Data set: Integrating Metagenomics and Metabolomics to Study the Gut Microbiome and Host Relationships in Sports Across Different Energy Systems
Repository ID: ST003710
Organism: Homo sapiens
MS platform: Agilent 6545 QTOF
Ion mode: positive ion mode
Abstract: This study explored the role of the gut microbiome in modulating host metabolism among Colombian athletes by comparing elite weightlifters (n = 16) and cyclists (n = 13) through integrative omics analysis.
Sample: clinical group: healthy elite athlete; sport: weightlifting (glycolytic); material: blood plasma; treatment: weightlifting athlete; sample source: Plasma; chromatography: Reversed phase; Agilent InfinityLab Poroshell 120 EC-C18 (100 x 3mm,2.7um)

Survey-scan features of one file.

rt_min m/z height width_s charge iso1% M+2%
16.68 718.597 1.9e3 10 - - -
16.68 270.333 1.7e3 18 - - -
16.69 338.377 5.5e3 17 - - -
16.69 496.422 5.0e3 13 - - -
16.69 338.394 3.1e3 15 - - -
16.69 777.582 3.1e3 34 - - -
16.69 565.568 3.0e3 53 - - -
16.69 824.649 3.0e3 164 - - -
16.69 636.595 2.9e3 9 - - -
16.69 766.656 2.9e3 7 - - -
16.69 155.070 2.7e3 17 - - -
16.69 69.070 2.0e3 13 - - -
16.69 790.667 1.8e3 12 - - -
16.69 551.466 1.3e3 6 - - -
16.71 223.064 7.0e3 7 - - -
16.71 425.363 5.4e3 14 - - -
16.71 445.120 4.6e3 10 - - -
16.71 437.361 4.5e3 6 - - -
16.71 826.622 3.5e3 26 1 70 -
16.71 791.622 2.1e3 26 - - -
16.71 742.606 2.1e3 8 - - -
16.71 825.480 1.8e3 8 - - -
16.73 821.624 5.6e3 165 - - -
16.73 333.335 3.6e3 178 - - -
16.73 926.275 2.9e3 16 - - -
16.73 524.440 2.8e3 11 - - -
16.73 820.524 2.2e3 25 - - -
16.73 123.117 1.9e3 13 - - -
16.73 934.881 1.5e3 8 - - -
16.74 749.534 3.3e3 80 - - -
16.74 848.650 2.7e3 125 - - -
16.74 878.481 1.8e3 8 - - -
16.74 819.645 1.7e3 8 - - -
16.74 1075.304 1.7e3 11 - - -
16.74 281.212 1.6e3 8 - - -
16.76 686.202 4.3e3 46 - - -
16.76 776.579 4.0e3 53 - - -
16.76 804.593 3.3e3 19 - - -
16.76 535.400 2.5e3 5 - - -
16.76 304.334 1.9e3 19 - - -
16.76 426.367 1.8e3 8 - - -
16.78 435.347 4.0e3 5 - - -
16.78 800.617 2.6e3 35 - - -
16.78 133.101 2.3e3 18 - - -
16.78 927.273 2.0e3 8 - - -
16.78 850.662 1.8e3 15 - - -
16.78 575.503 1.8e3 12 - - -
16.78 822.675 1.8e3 9 - - -
16.78 802.629 1.7e3 10 - - -
16.79 654.604 4.9e3 11 1 57 -
16.79 547.403 3.7e3 35 - - -
16.79 841.488 3.2e3 93 - - -
16.79 801.682 2.3e3 5 - - -
16.79 749.580 1.7e3 12 - - -
16.79 105.070 1.7e3 5 - - -
16.79 816.702 1.7e3 19 - - -
16.79 506.431 1.4e3 6 - - -
16.81 540.448 5.1e3 12 1 55 -
16.81 251.201 4.5e3 4 - - -
16.81 823.603 2.1e3 23 - - -
16.81 837.677 1.7e3 6 - - -
16.81 503.378 1.5e3 6 - - -
16.83 764.593 4.1e3 21 - - -
16.83 327.254 3.5e3 6 - - -
16.83 823.568 2.6e3 6 - - -
16.83 691.513 2.4e3 23 - - -
16.83 567.420 2.3e3 6 - - -
16.83 687.201 2.1e3 33 - - -
16.83 59.050 2.1e3 8 - - -
16.83 545.412 2.1e3 10 - - -
16.84 637.502 5.8e3 7 1 48 -
16.84 615.518 4.8e3 9 - - -
16.84 488.396 3.9e3 7 - - -
16.84 522.426 3.3e3 12 - - -
16.84 298.365 3.3e3 12 - - -
16.84 818.511 3.1e3 42 - - -
16.84 858.651 3.0e3 5 - - -
16.84 543.403 2.6e3 5 - - -
16.84 898.460 2.2e3 38 - - -
16.84 854.625 1.8e3 33 - - -
16.84 779.576 1.6e3 10 - - -
16.86 751.568 4.6e3 35 - - -
16.86 391.357 3.7e3 10 - - -
16.86 999.289 2.0e3 23 - - -
16.86 796.736 2.0e3 10 - - -
16.88 607.392 5.9e3 26 - - -
16.88 822.597 3.6e3 20 - - -
16.88 903.465 2.5e3 16 - - -
16.88 1046.792 2.0e3 18 - - -
16.88 704.521 1.6e3 7 - - -
16.89 299.351 6.6e3 101 - - -
16.89 850.250 4.3e3 12 1 74 74
16.89 283.263 3.9e3 9 - - -
16.89 265.253 3.1e3 5 - - -
16.89 571.492 3.1e3 5 - - -
16.89 102.092 2.9e3 39 - - -
16.89 277.216 2.5e3 24 - - -
16.89 119.086 2.0e3 12 - - -
16.89 81.070 1.9e3 23 - - -
16.91 425.400 6.7e3 5 - - -
16.91 584.475 5.5e3 10 1 36 -
16.91 859.499 5.4e3 90 - - -
16.91 551.464 3.7e3 7 - - -
16.91 671.469 3.2e3 10 1 61 -
16.91 774.545 3.0e3 8 - - -
16.91 533.457 2.5e3 7 - - -
16.91 121.072 1.9e3 96 - - -
16.91 721.505 1.8e3 11 - - -
16.91 739.575 1.7e3 7 - - -
16.92 284.332 5.7e3 174 - - -
16.92 299.258 3.3e3 12 - - -
16.92 608.395 3.0e3 38 - - -
16.92 607.431 2.7e3 11 - - -
16.92 434.361 2.0e3 7 - - -
16.94 298.380 2.7e3 132 - - -
16.94 805.600 2.4e3 7 - - -
16.94 998.289 2.3e3 20 - - -
16.94 922.471 2.1e3 15 - - -
16.94 768.705 2.0e3 11 - - -
16.94 588.519 1.7e3 4 - - -
16.94 574.455 1.6e3 10 - - -
16.96 762.219 5.6e3 50 1 50 -
16.96 628.502 5.1e3 9 - - -
16.96 902.462 3.7e3 47 - - -
16.96 814.572 2.8e3 11 - - -
16.96 507.429 2.7e3 7 - - -
16.96 1015.269 2.5e3 24 - - -
16.96 282.251 2.5e3 6 - - -
16.96 702.414 2.3e3 11 - - -
16.96 823.603 2.1e3 12 - - -
16.96 857.587 1.5e3 5 - - -
16.97 594.482 6.7e3 16 - - -
16.97 896.453 4.6e3 101 - - -
16.97 586.452 4.5e3 140 - - -
16.97 563.429 4.1e3 16 - - -
16.97 1000.286 2.9e3 48 - - -
16.97 503.107 2.3e3 22 - - -
16.99 436.400 7.2e3 5 - - -
16.99 463.400 6.8e3 5 - - -
16.99 547.435 5.7e3 7 - - -
16.99 840.486 5.1e3 88 - - -
16.99 630.479 4.1e3 130 - - -
16.99 485.382 3.4e3 5 - - -
16.99 672.529 3.1e3 13 - - -
16.99 631.436 2.5e3 13 - - -
16.99 1002.284 2.5e3 25 - - -
16.99 910.518 2.2e3 74 - - -
16.99 802.620 1.9e3 10 - - -
16.99 769.672 1.8e3 19 - - -
17.01 686.441 5.5e3 20 - - -
17.01 456.348 5.2e3 4 - - -
17.01 688.501 4.2e3 4 - - -
17.01 541.367 3.6e3 15 - - -
17.01 738.573 3.4e3 26 - - -
17.01 694.498 2.5e3 20 - - -
17.01 1015.771 2.3e3 17 - - -
17.01 860.615 2.0e3 19 - - -
17.01 819.513 2.0e3 16 - - -
17.01 776.611 1.9e3 4 - - -
17.01 740.522 1.9e3 7 - - -
17.01 878.478 1.9e3 14 - - -
17.01 557.413 1.7e3 5 - - -
17.02 149.059 3.1e3 24 - - -
17.02 155.070 3.1e3 37 - - -
17.02 694.545 2.7e3 13 - - -
17.02 545.417 2.4e3 5 - - -
17.02 279.094 2.4e3 52 - - -
17.02 695.506 2.2e3 8 - - -
17.02 1059.294 2.1e3 33 - - -
17.02 755.542 2.0e3 8 - - -
17.02 525.394 2.0e3 10 - - -
17.02 933.512 2.0e3 26 - - -
17.02 835.660 1.9e3 10 - - -
17.02 441.356 1.9e3 4 - - -
17.02 805.613 1.9e3 8 - - -
17.02 75.945 1.7e3 9 - - -
17.04 177.055 7.7e3 14 - - -
17.04 431.353 6.4e3 6 - - -
17.04 549.410 5.3e3 6 - - -
17.04 764.592 4.8e3 21 - - -
17.04 701.411 3.6e3 26 - - -
17.04 856.717 3.5e3 82 - - -
17.04 163.112 3.2e3 14 - - -
17.06 862.628 7.1e3 9 1 53 -
17.06 682.488 4.8e3 28 - - -
17.06 107.049 3.7e3 19 - - -
17.06 696.613 3.7e3 6 - - -
17.06 521.484 3.2e3 11 - - -
17.06 897.455 3.0e3 112 - - -
17.06 855.585 1.9e3 13 - - -
17.06 826.628 1.7e3 8 - - -
17.07 305.304 5.1e3 124 - - -
17.07 477.395 3.2e3 6 - - -
17.07 613.520 2.9e3 10 - - -
17.07 880.664 1.9e3 7 - - -
17.09 502.375 3.9e3 158 - - -
17.09 577.127 3.4e3 24 - - -
17.09 606.244 3.0e3 4 - - -
17.11 241.097 7.1e3 4 - - -
17.11 295.108 6.3e3 5 - - -
17.11 1070.717 5.9e3 4 - - -
17.11 631.166 5.2e3 5 - - -
17.11 255.113 4.8e3 4 - - -
17.11 605.236 4.0e3 5 - - -
17.11 421.369 3.1e3 5 - - -
17.11 637.160 2.6e3 5 - - -
17.11 212.238 2.4e3 12 - - -
17.12 297.243 7.8e3 17 - - -
17.12 498.401 3.8e3 150 - - -
17.12 533.447 2.5e3 4 - - -
17.12 578.127 2.4e3 16 - - -
17.12 537.414 2.0e3 4 - - -
17.14 383.331 3.3e3 14 - - -
17.14 538.539 1.7e3 7 - - -
17.16 462.416 5.9e3 5 - - -
17.16 280.236 5.7e3 10 - - -
17.16 445.389 5.2e3 6 - - -
17.16 221.085 3.6e3 22 - - -
17.16 826.538 3.1e3 5 - - -
17.16 1072.308 2.9e3 60 - - -
17.16 723.539 2.5e3 13 - - -
17.16 531.441 2.3e3 9 - - -
17.16 740.558 2.3e3 27 - - -
17.16 840.639 2.2e3 22 - - -
17.17 553.484 5.4e3 6 1 39 -
17.17 545.418 4.7e3 27 - - -
17.17 751.568 4.5e3 48 - - -
17.17 401.363 4.3e3 5 - - -
17.17 814.575 4.1e3 5 - - -
17.17 752.562 4.0e3 50 - - -
17.17 833.648 3.8e3 65 - - -
17.17 774.546 3.0e3 19 - - -
17.17 149.046 3.0e3 53 - - -
17.17 402.359 2.7e3 83 - - -
17.17 535.472 2.5e3 5 - - -
17.17 903.464 2.4e3 10 - - -
17.17 564.434 2.3e3 5 - - -
17.17 304.333 1.9e3 7 - - -
17.17 822.681 1.8e3 9 - - -
17.19 557.457 8.0e3 13 - - -
17.19 564.397 7.1e3 8 - - -
17.19 711.543 5.9e3 44 1 62 -
17.19 558.461 4.7e3 15 - - -
17.19 789.562 4.5e3 10 - - -
17.19 403.359 3.9e3 25 - - -
17.19 766.688 3.4e3 7 - - -
17.19 950.477 2.9e3 68 - - -
17.19 800.614 2.9e3 57 - - -
17.19 543.404 2.8e3 5 - - -
17.19 613.441 2.2e3 8 - - -
17.19 790.692 1.9e3 8 - - -
17.19 770.685 1.9e3 8 - - -
17.21 535.378 4.3e3 5 - - -
17.21 1074.308 3.7e3 51 - - -
17.21 163.148 3.2e3 6 - - -
17.21 565.446 2.5e3 8 - - -
17.21 878.474 2.5e3 35 - - -
17.21 817.595 2.5e3 11 - - -
17.21 860.618 2.4e3 21 - - -
17.21 859.604 2.3e3 17 - - -
17.21 857.586 2.0e3 19 - - -
17.21 572.439 1.9e3 8 - - -
17.22 327.382 4.1e3 106 - - -
17.22 1036.779 3.8e3 80 1 75 -
17.22 728.524 3.2e3 55 1 58 -
17.22 454.374 3.0e3 175 - - -
17.22 698.256 2.3e3 28 - - -
17.22 922.466 2.3e3 42 - - -
17.24 560.476 7.0e3 29 - - -
17.24 315.254 4.1e3 16 - - -
17.24 564.471 3.5e3 23 - - -
17.24 559.516 3.2e3 13 - - -
17.24 435.370 2.6e3 12 - - -
17.24 1059.295 2.3e3 31 - - -
17.24 105.070 2.3e3 5 - - -
17.24 733.613 2.2e3 16 - - -
17.24 942.675 2.0e3 37 - - -
17.24 927.668 2.0e3 5 - - -
17.25 537.537 6.0e3 23 1 42 -
17.25 436.352 3.8e3 21 - - -
17.25 95.086 3.3e3 39 - - -
17.25 1073.309 3.3e3 65 - - -
17.25 613.522 2.6e3 4 - - -
17.25 778.693 2.5e3 28 - - -
17.25 584.477 2.4e3 16 - - -
17.25 699.597 2.4e3 38 - - -
17.25 933.512 2.3e3 27 - - -
17.25 716.557 2.1e3 5 - - -
17.25 824.768 2.1e3 29 - - -
17.25 631.484 2.1e3 34 - - -
17.25 988.252 2.0e3 24 - - -
17.25 572.494 1.8e3 8 - - -
17.27 888.803 6.0e3 49 1 63 31
17.27 883.495 4.3e3 75 - - -
17.27 900.803 2.9e3 43 - - -
17.27 849.774 2.9e3 28 - - -
17.27 742.617 2.8e3 7 - - -
17.27 874.787 2.5e3 37 - - -
17.27 447.345 2.3e3 6 - - -
17.27 458.349 2.2e3 5 - - -
17.29 451.377 6.5e3 5 - - -
17.29 948.467 5.4e3 39 1 63 -
17.29 573.450 4.9e3 15 1 34 -
17.29 693.528 4.1e3 19 - - -
17.29 748.577 4.0e3 106 - - -
17.29 429.374 3.5e3 27 - - -
17.29 850.785 3.2e3 53 - - -
17.29 1054.297 3.2e3 58 - - -
17.29 277.217 2.9e3 30 - - -
17.29 119.086 2.5e3 31 - - -
17.29 796.741 2.5e3 18 - - -
17.29 445.369 2.5e3 8 - - -
17.29 792.668 2.3e3 14 - - -
17.29 69.070 1.9e3 15 - - -
17.29 887.529 1.9e3 6 - - -
17.29 801.680 1.9e3 8 - - -
17.30 563.468 7.8e3 17 - - -
17.30 907.497 5.3e3 63 - - -
17.30 987.255 4.8e3 50 - - -
17.30 932.509 3.2e3 88 - - -
17.30 768.709 3.1e3 11 - - -
17.30 942.343 2.4e3 16 - - -
17.32 908.508 7.2e3 38 - - -
17.32 718.533 3.5e3 189 - - -
17.32 571.494 3.4e3 17 - - -
17.32 299.259 3.1e3 24 - - -
17.32 1014.765 2.8e3 49 2 84 -
17.32 741.644 2.8e3 49 - - -
17.32 1075.307 2.3e3 47 - - -
17.32 635.486 2.1e3 7 - - -
17.32 692.569 2.0e3 16 - - -
17.32 227.201 1.8e3 9 - - -
17.32 543.403 1.6e3 6 - - -
17.34 279.159 6.5e3 4 - - -
17.34 854.652 3.2e3 21 - - -
17.34 1056.297 3.2e3 52 - - -
17.34 866.501 3.0e3 89 - - -
17.34 822.755 2.9e3 42 - - -
17.34 571.432 2.8e3 34 - - -
17.34 282.251 2.6e3 26 - - -
17.34 898.463 2.5e3 20 - - -
17.34 928.478 1.8e3 16 - - -
17.35 93.034 6.4e3 5 - - -
17.35 569.480 3.8e3 5 - - -
17.35 848.772 3.6e3 41 - - -
17.35 57.070 3.5e3 29 - - -
17.35 766.692 3.1e3 10 - - -
17.35 562.492 2.8e3 18 - - -
17.35 601.479 2.7e3 21 - - -
17.37 757.618 5.5e3 54 - - -
17.37 740.557 2.5e3 55 - - -
17.37 728.598 1.8e3 9 - - -
17.37 865.654 1.6e3 7 - - -
17.39 516.425 5.6e3 13 1 36 -
17.39 253.253 5.3e3 5 - - -
17.39 1037.281 4.2e3 54 - - -
17.39 721.584 2.8e3 59 1 72 -
17.39 636.465 2.8e3 14 - - -
17.39 862.786 2.8e3 59 - - -
17.39 728.570 2.7e3 25 - - -
17.39 886.524 2.6e3 76 - - -
17.39 924.348 2.4e3 16 - - -
17.39 283.263 2.3e3 9 - - -
17.39 706.587 2.1e3 6 - - -
17.39 592.494 2.1e3 11 - - -
17.39 393.321 2.1e3 7 - - -
17.39 1057.296 2.0e3 29 - - -
17.39 531.441 1.9e3 17 - - -
17.39 753.573 1.8e3 5 - - -
17.40 101.060 6.8e3 5 - - -
17.40 371.316 5.5e3 5 - - -
17.40 393.299 5.2e3 5 - - -
17.40 111.044 3.7e3 6 - - -
17.40 712.547 2.2e3 39 - - -
17.40 716.557 1.9e3 18 - - -
17.40 976.491 1.8e3 28 - - -
17.42 629.379 3.2e3 36 - - -
17.42 779.577 2.7e3 8 - - -
17.42 355.285 2.6e3 11 - - -
17.42 876.558 1.9e3 8 - - -
17.44 299.351 5.8e3 45 - - -
17.44 312.326 5.0e3 5 - - -
17.44 601.527 4.3e3 10 1 53 -
17.44 547.434 2.3e3 20 - - -
17.44 692.567 2.1e3 4 - - -
17.44 540.451 2.0e3 4 - - -
17.44 587.456 1.9e3 10 - - -
17.44 1025.251 1.7e3 8 - - -
17.44 850.666 1.7e3 15 - - -
17.45 814.572 3.0e3 23 - - -
17.45 957.017 2.7e3 15 - - -
17.45 974.479 2.1e3 27 - - -
17.45 524.450 1.7e3 14 - - -
17.47 909.511 4.0e3 58 - - -
17.47 598.512 3.9e3 13 - - -
17.47 1055.298 2.9e3 67 - - -
17.47 566.413 2.8e3 11 - - -
17.47 953.707 2.0e3 18 - - -
17.47 696.653 1.8e3 5 - - -
17.49 628.376 6.5e3 32 - - -
